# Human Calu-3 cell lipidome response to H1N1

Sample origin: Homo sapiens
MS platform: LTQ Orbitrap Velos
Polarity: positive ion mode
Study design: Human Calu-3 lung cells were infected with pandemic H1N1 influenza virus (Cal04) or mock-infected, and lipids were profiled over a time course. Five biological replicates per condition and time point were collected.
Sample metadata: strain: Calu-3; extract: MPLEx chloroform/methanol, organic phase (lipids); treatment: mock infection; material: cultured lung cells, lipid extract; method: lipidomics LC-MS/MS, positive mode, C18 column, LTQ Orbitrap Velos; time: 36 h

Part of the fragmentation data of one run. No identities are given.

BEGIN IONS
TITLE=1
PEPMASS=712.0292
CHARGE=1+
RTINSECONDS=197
406.9607 100
260.8916 47
202.9641 16
361.9633 11
272.9936 8
300.0413 8
277.9183 8
273.9411 7
360.9785 7
438.9325 6
331.9288 6
344.9363 6
318.9811 5
301.9547 4
286.0011 4
362.9710 4
299.9390 4
124.0160 4
667.0308 3
216.9019 3
316.9883 3
260.9535 3
END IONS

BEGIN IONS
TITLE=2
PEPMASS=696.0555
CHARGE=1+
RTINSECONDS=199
390.9868 100
244.9175 35
284.0673 14
346.9972 9
345.9892 8
230.9622 7
422.9587 6
257.0191 6
267.0410 6
303.0069 6
257.9671 6
269.0192 6
261.9442 5
345.0076 5
344.9733 5
270.0275 5
125.0686 4
303.9550 4
273.9804 4
301.0107 4
285.9808 4
330.0727 3
END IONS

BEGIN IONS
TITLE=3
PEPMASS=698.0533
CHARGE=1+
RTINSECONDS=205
392.9852 100
246.9157 36
284.0678 14
390.9874 13
348.9948 9
347.9874 7
267.0409 7
424.9567 7
244.9177 6
232.9602 6
347.0039 6
259.9651 6
271.0178 6
305.0057 6
125.0685 5
259.0175 5
263.9426 5
287.9786 5
272.0249 4
305.9525 4
391.9894 4
346.9693 4
END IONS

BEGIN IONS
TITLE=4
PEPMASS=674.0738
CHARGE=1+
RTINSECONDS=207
277.0121 100
323.0194 96
369.0055 29
222.9358 22
279.0277 17
249.0168 12
219.9777 12
295.0223 12
322.9857 11
162.9928 11
305.9732 11
324.0077 10
251.0327 9
192.9667 8
235.9854 6
266.9909 6
306.9810 6
245.0591 5
370.0132 5
142.0322 4
248.9758 4
170.0271 4
END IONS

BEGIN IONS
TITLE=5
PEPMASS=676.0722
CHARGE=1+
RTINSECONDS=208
279.0099 100
325.0177 91
371.0034 26
277.0120 25
323.0188 25
224.9338 23
281.0257 17
324.9862 13
221.9760 12
307.9711 12
251.0152 12
164.9911 11
297.0207 11
326.0057 10
194.9648 8
253.0305 8
237.9828 7
142.0320 7
308.9790 7
268.9891 6
372.0110 6
245.0592 5
END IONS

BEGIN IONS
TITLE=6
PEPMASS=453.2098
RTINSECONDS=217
453.2095 100
435.3331 71
322.2490 17
209.1647 8
340.2596 4
228.1593 4
114.0914 3
210.1488 3
226.1912 3
336.2279 2
227.1751 2
END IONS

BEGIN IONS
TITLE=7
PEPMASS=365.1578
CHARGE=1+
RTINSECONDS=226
347.1964 100
321.1203 52
277.1376 31
219.0186 27
278.1403 26
306.0662 21
305.0813 20
356.2422 18
319.2203 16
249.0074 13
152.1334 12
329.2791 11
348.2057 10
303.1236 10
246.0984 9
282.9544 8
226.0161 8
245.2678 7
333.1337 7
307.0526 7
337.2090 7
280.0055 6
END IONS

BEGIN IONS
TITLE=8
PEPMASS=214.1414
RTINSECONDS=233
197.0110 100
157.9351 82
196.1543 81
154.1698 15
171.0902 12
182.1614 12
128.0011 11
167.0404 8
114.1463 6
186.1502 6
144.0150 5
184.0281 4
168.1183 4
157.1195 4
178.1587 4
169.9975 3
211.8939 3
129.1511 2
END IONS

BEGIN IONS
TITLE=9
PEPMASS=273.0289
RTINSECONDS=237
160.9959 100
179.0899 19
255.0880 14
241.0587 5
177.1040 5
245.2469 5
243.0452 4
201.1479 3
127.0709 3
203.1938 3
147.0620 3
227.1544 2
END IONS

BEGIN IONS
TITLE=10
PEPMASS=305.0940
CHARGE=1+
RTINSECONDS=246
273.0563 100
245.1109 53
287.1922 21
195.0443 10
259.1926 6
179.0373 3
141.0852 3
288.1261 3
247.0977 3
275.0959 2
277.0529 2
209.0462 2
END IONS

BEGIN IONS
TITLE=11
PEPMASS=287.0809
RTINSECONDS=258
176.9953 100
269.0929 49
259.0209 24
270.1339 9
226.8467 8
224.9841 6
187.0706 6
241.1828 6
155.1644 5
255.0664 5
227.7381 4
193.0563 4
243.1945 3
175.0581 3
171.2005 3
125.0063 2
185.1046 2
257.1754 2
145.1076 2
END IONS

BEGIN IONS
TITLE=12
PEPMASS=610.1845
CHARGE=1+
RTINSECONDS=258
355.0699 100
285.0095 94
221.0842 65
149.0448 51
299.0613 39
281.0508 39
400.9838 32
239.0950 24
418.9942 18
344.9771 18
266.9989 14
415.0369 9
167.0551 8
225.0420 8
339.0392 4
268.9798 4
326.9645 4
363.1888 3
562.4797 3
147.0654 3
212.1153 3
158.8496 3
END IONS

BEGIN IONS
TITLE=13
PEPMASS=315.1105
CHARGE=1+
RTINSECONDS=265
297.1554 100
283.1763 57
269.2213 52
117.0586 39
241.2715 33
279.1653 27
187.0797 25
227.2050 25
298.1279 24
271.0119 18
255.0590 18
233.0972 16
151.0549 13
284.1876 12
212.2346 11
123.1052 11
214.9286 9
273.0703 9
241.9314 8
270.0816 6
185.1344 6
259.2310 6
END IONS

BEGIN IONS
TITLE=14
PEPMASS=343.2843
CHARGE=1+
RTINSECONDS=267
201.0872 100
243.1311 45
231.1586 40
240.2744 40
325.1240 34
199.2309 24
119.0182 21
197.1682 20
298.8008 13
255.1592 13
326.0776 11
258.9768 11
273.1225 10
285.0251 9
272.1177 9
211.1310 9
269.1805 8
213.0039 8
228.0495 7
307.1636 7
101.0520 7
283.1479 5
END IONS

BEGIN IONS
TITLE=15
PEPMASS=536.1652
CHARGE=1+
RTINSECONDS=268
299.0614 100
281.0507 92
149.0447 65
415.0365 50
344.9755 20
359.0279 16
221.0839 14
341.0175 11
167.0553 11
223.0629 9
326.9645 8
147.0652 6
239.0952 5
225.0417 5
503.1093 3
355.0673 3
283.0319 2
END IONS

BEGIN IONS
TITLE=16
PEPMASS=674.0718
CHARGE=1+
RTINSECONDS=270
277.0115 100
323.0190 95
369.0049 26
222.9353 21
279.0270 15
322.9857 13
219.9773 12
162.9924 11
249.0162 11
305.9726 11
295.0219 10
324.0064 9
251.0324 9
192.9661 8
235.9850 6
306.9807 5
142.0320 5
266.9899 5
245.0591 5
370.0117 4
293.9733 4
248.9760 4
END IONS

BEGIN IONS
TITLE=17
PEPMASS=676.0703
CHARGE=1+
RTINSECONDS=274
279.0095 100
325.0172 98
371.0032 28
277.0118 27
224.9334 21
323.0187 19
281.0258 17
307.9702 13
221.9756 13
164.9905 12
324.9886 11
251.0149 11
237.9827 9
297.0211 9
326.0056 9
253.0304 8
372.0125 7
142.0317 7
194.9636 7
308.9772 7
369.0038 5
250.9737 5
END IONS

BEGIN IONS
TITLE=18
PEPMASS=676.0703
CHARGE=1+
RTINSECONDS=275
370.9796 100
324.9939 14
369.0033 12
371.9763 6
658.1174 4
370.0227 4
325.9957 4
547.0976 4
281.0148 3
632.1566 2
322.9695 2
END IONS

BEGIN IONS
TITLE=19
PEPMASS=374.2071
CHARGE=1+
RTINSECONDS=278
304.0385 100
356.1577 96
286.0764 27
357.1511 17
228.0452 7
329.9925 3
274.1025 3
238.1805 3
END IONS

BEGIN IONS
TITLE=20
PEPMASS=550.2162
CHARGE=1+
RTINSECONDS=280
221.0841 100
225.0423 53
149.0448 41
239.0946 40
299.0608 23
295.1028 21
281.0512 20
369.1211 8
355.0699 8
184.0727 7
177.0329 7
167.0545 5
403.9878 5
207.0329 5
227.0232 4
147.0652 4
476.1696 3
439.9111 3
105.9652 3
243.0446 3
298.0700 3
178.0809 3
END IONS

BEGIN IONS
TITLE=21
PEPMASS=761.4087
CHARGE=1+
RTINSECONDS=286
743.2355 100
184.0674 79
576.6218 59
744.2347 56
663.3217 53
688.5083 44
700.3903 37
281.9379 37
506.1164 36
615.1322 35
587.1604 29
745.2305 29
282.9185 27
717.8123 25
281.0560 24
640.1564 23
699.2426 23
676.2146 22
725.4176 21
614.4548 21
357.0528 20
677.1016 20
END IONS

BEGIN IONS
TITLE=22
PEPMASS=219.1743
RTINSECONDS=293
201.1548 100
145.1212 60
163.1387 30
159.1389 23
191.1566 18
202.1070 16
175.1035 13
89.1230 11
107.1270 10
149.1579 9
177.9818 9
151.0217 9
133.0876 7
183.1625 6
END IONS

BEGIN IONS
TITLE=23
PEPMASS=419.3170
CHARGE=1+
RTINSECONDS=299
275.0424 100
293.1037 41
127.0251 41
149.0241 15
401.2121 15
402.1668 10
375.0899 6
359.1278 5
384.2913 3
361.1479 3
383.1833 3
360.3155 3
387.2252 3
288.9686 3
297.2275 2
END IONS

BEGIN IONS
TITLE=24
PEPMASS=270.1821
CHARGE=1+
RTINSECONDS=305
200.0723 100
188.0896 29
252.1739 11
238.1965 8
253.1208 6
END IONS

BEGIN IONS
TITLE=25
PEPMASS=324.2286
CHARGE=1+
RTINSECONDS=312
254.1018 100
212.1142 75
256.1190 15
306.2647 12
210.0951 11
186.0498 6
280.3108 4
307.1842 4
292.1252 3
142.1137 2
END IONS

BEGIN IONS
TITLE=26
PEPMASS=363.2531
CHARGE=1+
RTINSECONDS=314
144.9273 100
104.9923 92
149.0232 57
160.9012 31
217.9986 20
128.9534 20
216.8367 14
136.0612 14
340.9426 12
280.9562 10
345.1805 8
186.9909 8
106.8880 7
331.1903 7
140.0561 7
91.0547 6
120.0884 6
130.1415 5
180.8241 5
180.8188 5
END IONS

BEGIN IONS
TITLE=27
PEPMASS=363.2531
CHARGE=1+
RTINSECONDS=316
247.0697 100
99.0836 28
345.2086 24
280.9886 19
148.9636 17
265.1196 14
346.0829 10
318.9438 9
144.9499 5
331.1505 5
305.0648 4
322.9522 3
303.1133 3
282.1052 3
275.1420 3
263.1536 2
319.8363 2
END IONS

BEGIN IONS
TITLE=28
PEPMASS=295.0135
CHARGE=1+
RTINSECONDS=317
277.1015 100
263.1575 16
259.2180 16
235.2403 13
278.1915 12
249.1796 11
221.1516 10
224.1698 9
209.1319 9
217.1378 9
276.2669 8
206.9492 8
237.2365 7
233.1351 6
225.1611 5
171.2150 4
267.2065 4
239.0445 4
181.1591 4
253.2094 3
197.1273 3
234.1255 3
END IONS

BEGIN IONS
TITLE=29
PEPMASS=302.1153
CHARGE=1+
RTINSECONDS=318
285.1561 100
284.0738 49
242.7758 41
191.2057 21
199.2091 18
220.0243 14
241.2359 12
213.1156 12
192.1931 10
214.0248 9
235.0104 7
226.9631 7
267.2059 6
239.1215 6
171.9666 6
167.0586 6
125.1572 6
161.1349 6
179.9800 5
189.0608 5
146.1555 5
219.0725 5
END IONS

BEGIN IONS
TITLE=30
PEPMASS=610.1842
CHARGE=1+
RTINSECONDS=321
355.0699 100
221.0844 29
285.0096 25
149.0448 16
299.0616 15
281.0509 14
400.9839 12
239.0950 11
415.0365 7
418.9959 6
266.9983 6
344.9767 4
167.0561 3
END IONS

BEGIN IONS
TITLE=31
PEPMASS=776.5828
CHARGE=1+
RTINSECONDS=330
591.6971 100
678.6509 51
746.0978 51
689.2406 47
732.4432 39
759.2034 39
526.3269 38
659.0414 34
760.6112 31
758.0012 29
606.1919 28
691.2780 27
741.4313 18
384.1924 18
656.2236 18
695.1117 17
593.4613 17
582.2527 16
521.3934 15
630.2531 14
716.3856 13
759.8853 12
END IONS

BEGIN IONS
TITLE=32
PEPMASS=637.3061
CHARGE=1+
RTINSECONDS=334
581.2284 100
619.9984 50
619.1942 47
578.6495 34
575.1082 27
552.3138 25
592.8956 25
605.3010 25
601.0893 25
577.4294 19
427.1354 18
563.0645 16
554.8860 16
608.5378 15
615.0208 14
538.7592 12
467.4764 12
415.2660 11
492.4834 11
609.7078 10
582.0049 9
535.8126 9
END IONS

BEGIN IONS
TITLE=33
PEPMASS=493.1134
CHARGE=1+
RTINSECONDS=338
493.1173 100
475.4054 16
448.8918 10
432.8311 9
433.7882 7
407.9938 6
435.0480 6
430.1953 6
476.2881 5
363.1087 4
403.1508 3
416.9607 3
471.1550 2
484.4675 2
419.2898 2
458.2586 2
411.9345 2
391.9388 2
377.1263 2
413.3441 2
335.1280 2
405.1689 2
END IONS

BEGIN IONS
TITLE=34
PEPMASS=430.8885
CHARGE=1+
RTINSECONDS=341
320.9009 100
318.9110 51
208.9196 11
210.8990 6
413.1808 4
343.1592 2
END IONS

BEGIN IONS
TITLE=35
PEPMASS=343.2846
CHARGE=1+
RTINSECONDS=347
243.0894 100
325.2067 99
240.1717 45
231.0865 36
326.2474 29
299.0945 29
283.0025 23
213.1393 17
211.0326 16
255.1469 14
311.1548 14
315.1848 13
252.9625 12
119.0854 12
197.0518 10
284.8880 10
275.0609 10
199.0921 9
287.1322 8
269.1811 8
203.1632 8
305.1373 7
END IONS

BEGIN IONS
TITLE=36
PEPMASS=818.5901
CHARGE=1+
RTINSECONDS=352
731.6808 100
633.6528 62
800.4978 40
720.5270 23
619.7333 18
732.5934 15
760.1337 14
815.6390 14
801.4458 10
737.8937 10
521.8120 9
560.2208 9
773.1405 8
711.2352 7
699.1423 7
809.9038 7
590.8920 7
587.0385 6
787.5769 6
665.5243 6
784.6268 6
649.3407 6
END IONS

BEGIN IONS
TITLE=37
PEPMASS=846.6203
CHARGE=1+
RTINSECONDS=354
661.6855 100
828.5634 17
759.6644 17
564.2748 13
562.3522 10
717.3663 9
816.3849 8
780.2969 8
623.3362 7
840.5697 7
748.7008 7
752.5599 6
551.1339 6
667.0825 6
628.2828 5
812.2944 5
784.9294 5
741.5046 5
772.1140 5
678.6510 4
464.1079 4
470.1129 4
END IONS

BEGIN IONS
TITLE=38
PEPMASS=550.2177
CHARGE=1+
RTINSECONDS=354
221.0841 100
184.0731 69
149.0447 51
225.0425 51
239.0946 47
281.0502 24
299.0613 22
295.1036 16
167.0551 9
355.0706 7
369.1221 6
142.1210 4
177.0320 4
147.0659 4
207.0298 3
160.9004 3
128.9500 3
359.0284 3
174.1229 3
261.7466 3
288.0003 3
117.9465 3
END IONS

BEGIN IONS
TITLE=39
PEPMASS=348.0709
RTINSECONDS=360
135.9753 100
330.1146 11
331.1551 9
288.1863 3
329.1282 2
END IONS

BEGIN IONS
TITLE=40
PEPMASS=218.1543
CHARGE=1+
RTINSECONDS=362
200.1291 100
176.0515 99
190.1073 44
200.8722 36
156.1743 27
174.1741 27
147.0184 24
155.1655 23
129.0962 21
172.1043 13
178.2115 9
END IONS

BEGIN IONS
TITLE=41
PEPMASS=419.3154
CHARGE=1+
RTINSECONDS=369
275.0638 100
127.0683 49
293.1425 46
401.1195 29
384.2486 12
148.9747 11
402.2041 9
374.9582 9
359.3011 9
383.1358 8
359.9516 4
361.0488 4
378.1301 3
387.2770 3
392.1793 3
319.1550 3
391.1390 3
331.2861 3
358.0515 2
297.1503 2
167.1494 2
235.1503 2
END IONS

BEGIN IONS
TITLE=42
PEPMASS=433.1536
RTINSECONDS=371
320.8872 100
322.8936 68
433.1549 28
377.0406 24
318.9081 12
210.8902 10
208.9966 6
279.0860 5
415.1048 4
226.9291 4
215.0985 2
END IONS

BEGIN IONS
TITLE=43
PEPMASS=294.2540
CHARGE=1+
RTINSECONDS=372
224.1292 100
154.0824 26
276.1633 9
195.1235 9
277.2292 8
142.0730 4
212.1272 3
234.1638 3
END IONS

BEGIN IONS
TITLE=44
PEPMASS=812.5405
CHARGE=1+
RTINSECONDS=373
627.5113 100
207.9808 93
605.5837 81
725.5842 77
714.5978 70
753.5935 43
183.9507 17
794.4802 16
528.4286 10
645.6866 10
795.5680 10
782.8782 10
747.5763 9
726.4972 8
454.4628 7
713.2520 7
693.2833 6
701.5341 6
530.2832 5
546.3163 5
662.0449 5
675.4899 4
END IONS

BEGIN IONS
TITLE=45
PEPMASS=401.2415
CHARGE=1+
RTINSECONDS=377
383.1165 100
343.0426 42
325.0046 38
341.0801 29
384.0605 20
365.3635 19
319.1470 15
345.1926 14
316.0287 13
357.1750 12
255.1043 12
303.3382 12
313.2273 11
341.8930 11
257.1483 11
358.2740 11
326.7451 11
201.1000 10
239.2469 10
316.7932 10
301.1085 10
249.0492 8
END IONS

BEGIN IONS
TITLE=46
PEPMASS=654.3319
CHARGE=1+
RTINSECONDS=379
654.3224 100
637.4637 59
636.1650 57
568.9523 31
611.0464 21
512.1089 18
594.1599 17
609.7437 13
509.9290 12
373.1507 11
594.9619 10
469.3942 10
645.3564 10
572.0409 9
536.4642 9
542.8088 8
596.2219 8
482.8496 8
508.3567 8
606.6372 8
591.9406 7
261.0469 7
END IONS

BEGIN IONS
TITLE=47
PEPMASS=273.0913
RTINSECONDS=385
273.0909 100
127.0155 17
161.0361 13
147.0205 6
117.0100 5
179.0467 5
193.0619 2
188.9712 2
212.2008 1
175.0518 1
165.0308 1
113.0002 1
255.1741 1
177.0304 1
172.9764 1
243.0176 1
129.0098 1
169.0099 1
END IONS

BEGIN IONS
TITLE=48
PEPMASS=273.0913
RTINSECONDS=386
161.0844 100
255.1872 62
126.9706 20
147.0642 17
243.0595 16
179.0121 15
177.0564 12
227.2863 12
159.1295 10
245.2309 10
139.0130 9
231.1349 7
149.0983 7
213.0573 6
199.2495 5
97.0551 5
215.0298 4
256.2371 4
155.1454 4
232.0132 3
163.0405 3
165.1897 3
END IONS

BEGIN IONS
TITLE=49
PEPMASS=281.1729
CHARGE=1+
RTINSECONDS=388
263.1191 100
221.0861 17
249.1942 16
105.0189 15
245.1185 14
182.1368 11
264.2625 7
207.0927 6
235.1603 6
163.2063 5
168.9993 5
239.0899 5
158.0186 5
236.2440 5
245.8056 5
223.2392 5
195.0982 4
222.1580 4
208.9964 4
193.0751 4
251.3137 3
165.2121 3
END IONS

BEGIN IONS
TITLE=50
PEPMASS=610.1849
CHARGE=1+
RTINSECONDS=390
355.0697 100
221.0842 29
285.0094 29
299.0612 17
281.0504 17
149.0446 15
239.0947 12
400.9833 11
415.0358 11
418.9943 6
344.9753 4
266.9981 3
489.0540 2
END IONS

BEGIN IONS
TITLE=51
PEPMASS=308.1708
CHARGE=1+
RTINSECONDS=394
238.0862 100
290.2431 47
291.0097 21
117.0666 18
233.0666 18
226.0481 13
276.0918 10
250.0539 8
272.0044 8
252.0954 8
168.0858 7
245.9305 7
266.9379 6
262.9382 5
278.0839 5
206.2531 5
210.1434 5
265.0827 4
99.0840 4
241.1255 4
179.0208 4
231.1584 4
END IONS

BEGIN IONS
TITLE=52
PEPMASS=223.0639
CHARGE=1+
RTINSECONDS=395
223.0637 100
105.0336 65
207.0322 41
209.0113 26
145.0646 6
205.1016 4
164.9577 2
117.0700 2
205.1577 2
END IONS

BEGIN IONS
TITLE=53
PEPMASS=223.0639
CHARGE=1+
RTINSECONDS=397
206.9555 100
205.0589 17
177.0076 13
209.0708 7
145.0469 4
105.0052 4
195.1613 2
187.1263 2
END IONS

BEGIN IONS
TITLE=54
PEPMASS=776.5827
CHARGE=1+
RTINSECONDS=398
591.6157 100
758.5338 65
184.0798 40
392.4097 37
700.9501 36
652.8306 28
732.6143 24
759.5430 23
185.0051 22
731.1189 20
624.9736 15
307.1810 14
687.2828 14
678.4852 13
575.3118 12
733.7943 11
774.5039 10
606.9359 9
692.0277 9
676.4409 7
698.2617 7
629.3949 7
END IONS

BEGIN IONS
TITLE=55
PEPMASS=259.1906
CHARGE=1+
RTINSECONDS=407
241.1368 100
259.1924 69
203.1437 52
105.1284 29
227.1754 28
231.1779 25
161.0775 24
147.1177 20
242.1721 17
104.1112 14
243.2135 11
217.9678 10
199.1069 8
129.1592 8
250.2379 6
213.1982 5
214.1400 5
187.2028 4
111.1086 4
145.0696 4
149.1672 4
173.0449 3
END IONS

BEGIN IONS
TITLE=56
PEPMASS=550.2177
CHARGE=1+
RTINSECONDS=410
221.0841 100
225.0426 55
149.0447 46
239.0945 38
184.0730 34
281.0510 23
295.1025 21
299.0610 21
355.0699 9
369.1219 7
167.0549 6
207.0312 6
147.0654 5
113.0597 3
206.0544 3
403.9912 3
432.3009 2
406.0155 2
285.0111 2
289.7401 2
104.1064 2
END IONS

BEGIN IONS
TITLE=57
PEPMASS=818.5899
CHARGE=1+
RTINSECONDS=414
633.6132 100
731.4894 49
800.3621 26
720.5870 19
791.8746 19
744.0715 13
742.5627 10
688.3669 10
730.6331 9
684.1075 9
551.7500 8
809.2782 8
760.8202 7
748.2213 7
642.5820 7
690.1194 7
534.3727 7
654.3094 7
804.6467 6
711.1365 6
672.5055 6
790.3824 6
END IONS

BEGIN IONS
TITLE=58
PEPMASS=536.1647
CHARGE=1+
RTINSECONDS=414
299.0613 100
281.0508 91
149.0447 86
344.9763 39
415.0364 18
167.0550 17
359.0288 16
221.0839 13
341.0175 10
225.0429 10
223.0631 9
326.9653 8
239.0951 7
147.0660 5
184.0736 3
283.0289 2
END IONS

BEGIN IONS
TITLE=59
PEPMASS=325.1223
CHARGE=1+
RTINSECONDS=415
105.0335 100
208.1690 29
226.1798 28
308.2582 15
325.1240 8
100.1123 6
233.1641 4
265.9887 4
205.1003 3
180.1756 3
91.0545 2
247.0751 2
END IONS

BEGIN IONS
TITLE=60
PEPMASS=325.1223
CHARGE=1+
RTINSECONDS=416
104.9979 100
308.2084 68
307.1563 34
205.0865 12
208.1154 10
297.1684 8
265.0993 7
281.0152 7
226.2056 6
251.2220 6
289.1808 4
267.0649 4
221.0600 3
293.2520 3
219.0558 3
237.0656 2
END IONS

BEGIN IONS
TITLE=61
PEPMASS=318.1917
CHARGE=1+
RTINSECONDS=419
301.1113 100
300.2252 32
113.1363 6
208.9574 6
283.2607 4
276.2356 4
286.1521 3
258.0976 3
230.1601 3
272.2612 3
262.1230 2
259.0240 2
229.1208 2
225.0176 2
204.2128 2
END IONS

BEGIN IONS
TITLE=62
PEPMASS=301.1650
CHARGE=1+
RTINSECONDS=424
283.0750 100
240.2648 57
241.1045 35
284.2412 33
245.0835 32
255.2867 25
265.1942 25
259.1004 24
191.1373 22
256.9878 21
259.9489 20
227.1734 18
269.0089 13
271.2104 13
209.2187 11
273.1735 10
228.2784 9
238.0710 8
239.1110 8
193.1434 7
294.0592 7
243.1655 7
END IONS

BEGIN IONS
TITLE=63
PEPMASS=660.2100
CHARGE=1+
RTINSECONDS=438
369.1822 100
313.1198 55
587.1204 25
531.0580 13
257.0570 11
643.1828 10
181.0261 8
227.0465 5
283.1093 5
95.0857 3
195.0409 3
275.0078 2
END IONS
